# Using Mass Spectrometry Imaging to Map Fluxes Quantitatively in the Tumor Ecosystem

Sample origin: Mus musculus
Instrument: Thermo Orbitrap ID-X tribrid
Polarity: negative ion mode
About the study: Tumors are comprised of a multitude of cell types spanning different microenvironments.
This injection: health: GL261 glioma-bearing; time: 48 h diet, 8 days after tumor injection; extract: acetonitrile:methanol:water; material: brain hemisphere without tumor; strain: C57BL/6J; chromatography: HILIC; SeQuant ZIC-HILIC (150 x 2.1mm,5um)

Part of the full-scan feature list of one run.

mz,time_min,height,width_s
112.985,0.63,3.6e4,17
888.623,0.66,6.1e5,9
92.726,0.66,3.2e5,5
761.493,0.66,2.3e5,5
748.484,0.66,1.8e5,9
735.979,0.66,1.3e5,5
772.486,0.66,1.3e5,7
92.838,0.66,1.2e5,9
760.486,0.66,1.2e5,5
750.499,0.66,1.1e5,5
737.492,0.66,1.1e5,7
784.988,0.66,9.6e4,7
759.479,0.66,6.0e4,7
94.980,0.66,5.3e4,14
834.528,0.69,8.7e6,7
416.761,0.69,1.8e6,7
885.549,0.69,9.0e5,7
788.544,0.69,8.8e5,7
786.528,0.69,3.4e5,7
838.561,0.69,2.8e5,7
810.528,0.69,2.5e5,7
393.768,0.69,2.5e5,7
806.546,0.69,2.4e5,7
325.184,0.69,2.1e5,9
311.168,0.69,2.0e5,9
673.481,0.69,1.7e5,7
173.495,0.69,1.6e5,14
473.283,0.69,1.6e5,7
860.527,0.69,1.2e5,5
857.517,0.69,1.2e5,7
821.546,0.69,1.1e5,7
832.513,0.69,1.1e5,7
392.761,0.69,1.0e5,7
701.512,0.69,9.6e4,9
339.200,0.69,8.2e4,9
92.837,0.69,7.9e4,7
195.138,0.69,7.8e4,7
753.538,0.69,7.2e4,7
404.761,0.69,7.0e4,7
418.776,0.69,6.9e4,7
842.555,0.69,6.2e4,15
895.583,0.69,4.6e4,5
438.745,0.69,4.2e4,7
809.508,0.69,4.1e4,7
380.761,0.69,3.9e4,5
303.233,0.72,2.4e7,10
283.264,0.72,1.4e7,8
281.249,0.72,6.5e6,10
327.233,0.72,3.2e6,8
264.263,0.72,3.0e5,10
313.238,0.72,2.6e5,10
295.304,0.72,2.3e5,8
293.298,0.72,2.2e5,8
331.264,0.72,2.1e5,8
297.311,0.72,1.8e5,8
329.270,0.72,1.7e5,8
259.246,0.72,1.6e5,8
294.301,0.72,1.6e5,8
296.308,0.72,1.5e5,8
309.280,0.72,1.4e5,8
291.291,0.72,1.3e5,8
265.148,0.72,1.3e5,7
305.248,0.72,1.3e5,10
199.169,0.72,1.3e5,9
299.318,0.72,1.1e5,8
92.726,0.72,1.1e5,7
297.153,0.72,1.1e5,8
270.284,0.72,1.0e5,8
333.271,0.72,9.7e4,8
289.284,0.72,9.3e4,8
292.295,0.72,8.8e4,8
239.068,0.72,8.7e4,8
607.473,0.72,8.6e4,5
298.315,0.72,8.3e4,8
75.808,0.72,8.3e4,8
258.243,0.72,8.1e4,7
290.288,0.72,6.9e4,10
349.238,0.72,6.7e4,8
329.248,0.72,6.6e4,8
295.296,0.72,6.3e4,7
301.217,0.72,5.4e4,7
311.286,0.72,5.1e4,7
70.816,0.72,4.9e4,8
249.150,0.72,4.6e4,9
307.264,0.72,4.4e4,10
288.281,0.72,3.9e4,7
866.551,0.72,3.8e4,15
293.176,0.74,1.3e7,8
255.233,0.74,8.9e6,10
236.106,0.74,1.7e6,8
279.233,0.74,6.2e5,10
239.129,0.74,5.6e5,8
281.244,0.74,5.4e5,7
265.267,0.74,5.2e5,10
267.273,0.74,4.8e5,10
263.260,0.74,3.9e5,10
195.139,0.74,3.6e5,7
253.218,0.74,3.4e5,10
266.270,0.74,3.1e5,10
269.280,0.74,2.8e5,10
